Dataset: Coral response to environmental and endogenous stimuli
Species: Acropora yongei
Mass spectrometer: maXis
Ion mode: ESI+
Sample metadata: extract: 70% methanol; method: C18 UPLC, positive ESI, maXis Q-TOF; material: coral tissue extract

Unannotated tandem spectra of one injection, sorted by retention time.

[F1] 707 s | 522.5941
522.5945[100]
487.2840[13]
452.7900[11]
442.3864[9]
432.3231[10]
379.2572[9]
301.2256[14]
271.3151[10]
232.9090[11]
169.1704[10]

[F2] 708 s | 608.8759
403.1590[12]
336.9254[30]
292.1623[13]
270.9754[13]
236.1425[12]
226.9534[18]
216.9308[12]
200.9511[100]
158.9637[16]
135.0029[20]

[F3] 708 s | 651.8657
504.9384[18]
490.8442[17]
362.9248[16]
294.9360[26]
244.9771[20]
243.9397[60]
230.9268[18]
226.9526[100]
158.9612[18]
107.9677[19]

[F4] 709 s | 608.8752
605.3823[9]
424.8610[9]
422.9434[8]
336.9352[9]
270.9726[8]
226.9497[10]
200.9850[8]
200.9523[100]
134.9987[14]
118.9732[10]

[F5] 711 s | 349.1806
349.1804[100]
347.2928[11]
320.7360[6]
320.6896[8]
291.1937[13]
291.1530[28]
231.0539[15]
209.1905[9]

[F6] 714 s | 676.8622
404.9190[28]
338.9545[16]
336.9268[27]
265.9614[16]
226.9518[24]
218.9256[15]
201.9566[24]
200.9507[100]
158.9626[30]
132.9848[16]

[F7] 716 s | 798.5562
600.3546[11]
556.8622[10]
472.8880[11]
447.8947[9]
362.9203[18]
294.9308[14]
226.9489[35]
184.0733[12]
137.1146[29]
136.1106[100]

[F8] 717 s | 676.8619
540.8886[31]
472.8932[33]
439.4268[21]
404.9124[55]
337.9333[30]
336.9266[100]
336.8866[19]
226.9483[78]
200.9543[31]
158.9604[35]

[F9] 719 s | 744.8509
540.8839[31]
539.8259[20]
498.9005[27]
472.9010[100]
404.9111[45]
336.9203[74]
294.9391[21]
273.1771[19]
226.9531[49]
200.9484[31]

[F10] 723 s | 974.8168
634.8758[30]
566.8911[34]
498.8977[36]
472.9097[17]
430.9133[100]
362.9323[52]
350.2751[16]
294.9394[25]
227.0072[16]
226.9510[37]

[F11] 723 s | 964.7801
692.8695[26]
557.8711[51]
498.8995[27]
488.8760[24]
430.9185[27]
362.9207[32]
336.9306[34]
226.9490[100]
163.0006[26]
158.9657[40]

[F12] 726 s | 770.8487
498.9114[9]
430.9138[38]
409.1532[10]
362.9276[71]
296.9971[9]
294.9406[15]
228.9531[11]
226.9523[100]
226.7615[8]
158.9636[20]
